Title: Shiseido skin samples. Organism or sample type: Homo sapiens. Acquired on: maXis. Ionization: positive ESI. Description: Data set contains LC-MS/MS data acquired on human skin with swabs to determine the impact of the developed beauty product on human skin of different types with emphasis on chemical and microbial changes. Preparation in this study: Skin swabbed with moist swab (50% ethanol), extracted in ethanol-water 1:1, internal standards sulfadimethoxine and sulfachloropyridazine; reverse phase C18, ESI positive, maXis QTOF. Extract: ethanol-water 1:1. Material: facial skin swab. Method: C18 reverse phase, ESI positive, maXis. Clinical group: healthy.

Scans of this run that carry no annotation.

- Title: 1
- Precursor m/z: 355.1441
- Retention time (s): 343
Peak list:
<117.0695, 220>
<154.9315, 178>
<159.9480, 198>
<190.9547, 440>
<271.0802, 176>
<282.2862, 176>
<296.0514, 303>
<321.1385, 176>
<333.0299, 210>
<355.1463, 999>
$$$$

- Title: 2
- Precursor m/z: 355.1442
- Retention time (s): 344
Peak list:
<215.1767, 999>
<245.2352, 684>
<272.8763, 637>
<295.2013, 677>
<299.1513, 740>
<310.0162, 677>
<312.3719, 826>
<330.9299, 889>
<344.8727, 779>
<348.9019, 897>
$$$$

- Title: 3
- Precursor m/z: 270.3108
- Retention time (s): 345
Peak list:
<90.0570, 87>
<99.0808, 115>
<151.9791, 64>
<163.1065, 59>
<195.1161, 34>
<250.9499, 141>
<252.9102, 78>
<253.0157, 24>
<270.3133, 999>
$$$$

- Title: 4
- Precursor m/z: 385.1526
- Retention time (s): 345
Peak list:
<225.1487, 123>
<241.1447, 118>
<243.1615, 265>
<287.1856, 334>
<305.2052, 181>
<367.1479, 864>
<367.2971, 149>
<368.1447, 176>
<369.1497, 117>
<385.1556, 999>
$$$$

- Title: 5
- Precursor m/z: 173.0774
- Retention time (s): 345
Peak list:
<90.9040, 213>
<143.0337, 67>
<153.4629, 39>
<173.0793, 999>
$$$$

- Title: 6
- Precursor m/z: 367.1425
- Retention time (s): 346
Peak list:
<225.1498, 124>
<243.1641, 89>
<261.1776, 160>
<269.1799, 57>
<279.1864, 87>
<287.1888, 220>
<303.1815, 63>
<305.1954, 80>
<349.1353, 58>
<367.1451, 999>
$$$$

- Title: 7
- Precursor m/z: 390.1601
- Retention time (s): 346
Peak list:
<149.1130, 337>
<172.9415, 317>
<174.9583, 304>
<243.1607, 540>
<287.1901, 373>
<305.1927, 523>
<355.1444, 268>
<367.1440, 708>
<385.1576, 999>
<386.1537, 559>
$$$$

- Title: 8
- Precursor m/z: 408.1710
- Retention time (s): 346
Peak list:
<243.1620, 263>
<261.1768, 215>
<287.1859, 450>
<303.1623, 283>
<349.1305, 213>
<367.1448, 894>
<368.1491, 212>
<385.1546, 999>
<386.1560, 245>
<406.1610, 226>
$$$$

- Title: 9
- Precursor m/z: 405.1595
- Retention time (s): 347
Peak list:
<259.1561, 391>
<287.1827, 482>
<303.1645, 602>
<305.2040, 321>
<310.1573, 279>
<321.1674, 407>
<367.1428, 957>
<385.1588, 999>
<399.1432, 355>
<405.1557, 884>
$$$$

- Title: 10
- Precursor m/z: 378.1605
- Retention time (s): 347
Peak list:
<99.0051, 337>
<136.9220, 440>
<172.9451, 337>
<290.8398, 377>
<344.8856, 527>
<351.1331, 408>
<355.1413, 460>
<360.1412, 587>
<371.1417, 404>
<376.1563, 999>
$$$$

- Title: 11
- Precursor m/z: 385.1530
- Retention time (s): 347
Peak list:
<225.1526, 131>
<243.1611, 86>
<261.1706, 98>
<287.1900, 373>
<288.1942, 84>
<305.1955, 100>
<349.1348, 115>
<367.1468, 999>
<368.1508, 122>
<385.1556, 907>
$$$$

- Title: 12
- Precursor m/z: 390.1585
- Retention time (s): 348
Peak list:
<225.1501, 270>
<269.1743, 408>
<325.1377, 252>
<355.1376, 506>
<356.1470, 311>
<367.1494, 501>
<368.6605, 252>
<385.1623, 999>
<386.1577, 562>
<387.1526, 247>
$$$$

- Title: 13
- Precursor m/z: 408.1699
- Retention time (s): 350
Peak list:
<225.1511, 537>
<232.9191, 281>
<243.1629, 574>
<269.1724, 414>
<287.1824, 447>
<303.1625, 679>
<365.8377, 260>
<367.1471, 999>
<385.1543, 929>
<386.1570, 371>
$$$$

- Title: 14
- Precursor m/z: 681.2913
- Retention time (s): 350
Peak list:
<103.0742, 302>
<117.0917, 215>
<213.1882, 185>
<285.1661, 170>
<309.2819, 185>
<338.0345, 194>
<355.1460, 573>
<430.3485, 212>
<601.3353, 364>
<681.2995, 999>
$$$$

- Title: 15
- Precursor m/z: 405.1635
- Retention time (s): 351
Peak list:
<140.1470, 268>
<289.1641, 255>
<303.1727, 308>
<327.1769, 268>
<351.1201, 231>
<367.1542, 355>
<378.8327, 318>
<385.1505, 999>
<387.1493, 231>
<405.1693, 492>
$$$$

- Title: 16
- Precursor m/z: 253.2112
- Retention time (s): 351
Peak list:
<185.1567, 395>
<193.1505, 82>
<207.1203, 358>
<217.2003, 222>
<231.0949, 251>
<237.2221, 296>
<253.2135, 999>
$$$$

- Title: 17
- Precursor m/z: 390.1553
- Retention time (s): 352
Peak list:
<89.0606, 260>
<244.1617, 279>
<287.1916, 254>
<288.2033, 298>
<289.1883, 336>
<344.8779, 270>
<359.8738, 469>
<367.1451, 514>
<385.1601, 999>
<386.1530, 400>
$$$$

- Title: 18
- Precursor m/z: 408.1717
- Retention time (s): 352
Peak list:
<195.0171, 675>
<259.1635, 688>
<305.1987, 649>
<337.2911, 750>
<367.1496, 925>
<368.8827, 688>
<385.1283, 729>
<385.1616, 999>
<389.8500, 642>
<396.8534, 716>
$$$$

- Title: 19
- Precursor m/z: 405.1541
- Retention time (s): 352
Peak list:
<83.0511, 350>
<192.9462, 325>
<233.0645, 335>
<258.9957, 367>
<298.6857, 311>
<303.1577, 762>
<316.3140, 459>
<351.1323, 395>
<371.0445, 374>
<385.1520, 999>
$$$$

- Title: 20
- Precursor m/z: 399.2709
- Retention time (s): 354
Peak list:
<101.0632, 225>
<193.0382, 149>
<194.1097, 149>
<285.1145, 174>
<296.2912, 431>
<311.8082, 317>
<335.1931, 164>
<353.2114, 251>
<382.2816, 174>
<399.2763, 999>
$$$$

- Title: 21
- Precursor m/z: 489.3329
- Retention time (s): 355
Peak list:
<95.0834, 106>
<131.1080, 73>
<263.2409, 69>
<275.0811, 64>
<303.3719, 58>
<314.6721, 68>
<376.2634, 78>
<404.8371, 91>
<466.1585, 74>
<489.3380, 999>
$$$$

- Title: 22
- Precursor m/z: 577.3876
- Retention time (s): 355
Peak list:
<199.1748, 937>
<231.0329, 828>
<271.1182, 753>
<290.8106, 677>
<315.1454, 698>
<379.9118, 999>
<462.7292, 814>
<476.9726, 787>
<501.3759, 691>
<562.7905, 746>
$$$$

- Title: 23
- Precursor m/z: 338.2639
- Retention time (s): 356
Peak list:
<95.0853, 42>
<184.0715, 48>
<191.1373, 63>
<258.8880, 44>
<296.2928, 84>
<304.8671, 41>
<308.2071, 41>
<308.9034, 48>
<336.2444, 41>
<338.2662, 999>
$$$$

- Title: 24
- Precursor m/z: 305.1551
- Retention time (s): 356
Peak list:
<99.9854, 128>
<109.0975, 114>
<112.1269, 137>
<151.0822, 27>
<247.1722, 115>
<260.9152, 100>
<266.9133, 105>
<286.2723, 88>
<303.1218, 74>
<305.1566, 999>
$$$$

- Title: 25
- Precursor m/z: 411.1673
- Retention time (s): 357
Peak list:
<241.1488, 155>
<243.1654, 118>
<287.1861, 208>
<321.8991, 84>
<329.1991, 110>
<331.2210, 202>
<349.2195, 142>
<393.1596, 168>
<394.3283, 91>
<411.1717, 999>
$$$$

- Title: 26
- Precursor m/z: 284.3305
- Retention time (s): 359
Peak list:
<225.9046, 66>
<240.9189, 60>
<243.1931, 90>
<245.0345, 69>
<261.9109, 36>
<264.1482, 43>
<284.3305, 999>
$$$$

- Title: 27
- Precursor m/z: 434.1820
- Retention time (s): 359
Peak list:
<243.1714, 303>
<259.1541, 242>
<305.2056, 219>
<331.2152, 577>
<393.1566, 999>
<411.1734, 738>
<412.1755, 376>
<415.1729, 242>
<429.1865, 449>
<430.1819, 374>
$$$$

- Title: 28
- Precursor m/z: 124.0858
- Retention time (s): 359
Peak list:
<124.0356, 182>
<124.0887, 999>
$$$$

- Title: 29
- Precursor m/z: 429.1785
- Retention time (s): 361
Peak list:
<243.1607, 164>
<261.1721, 224>
<287.1861, 165>
<331.2138, 584>
<347.1836, 154>
<393.1627, 521>
<394.1600, 221>
<411.1721, 999>
<412.1788, 339>
<413.1719, 226>
$$$$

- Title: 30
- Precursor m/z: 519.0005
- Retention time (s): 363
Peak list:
<104.1082, 299>
<174.8932, 246>
<245.9351, 257>
<269.1746, 238>
<391.2984, 343>
<478.9736, 269>
<498.4965, 612>
<507.5003, 999>
<516.2916, 269>
<517.3868, 346>
$$$$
